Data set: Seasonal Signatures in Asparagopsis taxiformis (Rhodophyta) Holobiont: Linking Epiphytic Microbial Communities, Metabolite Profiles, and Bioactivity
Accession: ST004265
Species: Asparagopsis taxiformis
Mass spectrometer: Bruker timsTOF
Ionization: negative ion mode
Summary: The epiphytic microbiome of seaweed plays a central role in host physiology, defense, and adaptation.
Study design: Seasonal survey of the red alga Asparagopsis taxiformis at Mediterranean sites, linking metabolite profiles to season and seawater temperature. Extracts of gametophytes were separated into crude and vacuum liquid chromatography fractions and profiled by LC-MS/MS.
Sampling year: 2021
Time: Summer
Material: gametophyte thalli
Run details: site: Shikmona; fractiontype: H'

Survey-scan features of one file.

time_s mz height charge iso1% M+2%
33 286.7381 1.5e4 - - -
33 312.8225 7.9e3 - - -
33 228.8326 5.1e3 - - -
35 120.9094 6.6e3 - - -
35 118.9114 6.4e3 - - -
36 226.8306 1.0e4 - - -
36 200.8376 4.7e3 - - -
36 409.9471 4.3e3 - - -
37 111.0451 4.1e3 - - -
44 230.8484 7.9e3 - - -
44 372.8226 6.8e3 - - -
45 261.8372 4.1e3 - - -
46 232.8464 4.3e3 - - -
46 263.8350 4.0e3 - - -
47 201.0254 4.9e3 - - -
47 310.9422 4.4e3 - - -
48 228.8506 4.8e3 - - -
49 309.8232 1.2e4 - - -
54 256.8455 6.6e3 - - -
55 258.8434 1.3e4 - - -
58 217.0030 4.0e4 - - -
58 174.9924 7.3e3 - - -
107 222.9148 4.9e3 - - -
241 372.8225 6.4e3 - - -
267 228.9318 5.2e3 - - -
273 322.7569 7.2e3 - - -
274 320.7591 6.3e3 - - -
276 144.0453 8.4e3 - - -
288 242.1759 1.5e4 1 15 -
290 157.1232 4.4e3 - - -
292 326.7247 1.2e4 - - -
294 182.8247 6.1e3 - - -
295 328.7226 1.3e4 - - -
295 330.7204 6.9e3 - - -
301 430.8276 9.5e3 - - -
303 181.1343 1.5e5 1 11 -
308 460.6339 5.0e3 - - -
311 335.0513 1.1e4 - - -
313 379.0408 9.1e3 1 20 -
316 240.0789 4.2e3 - - -
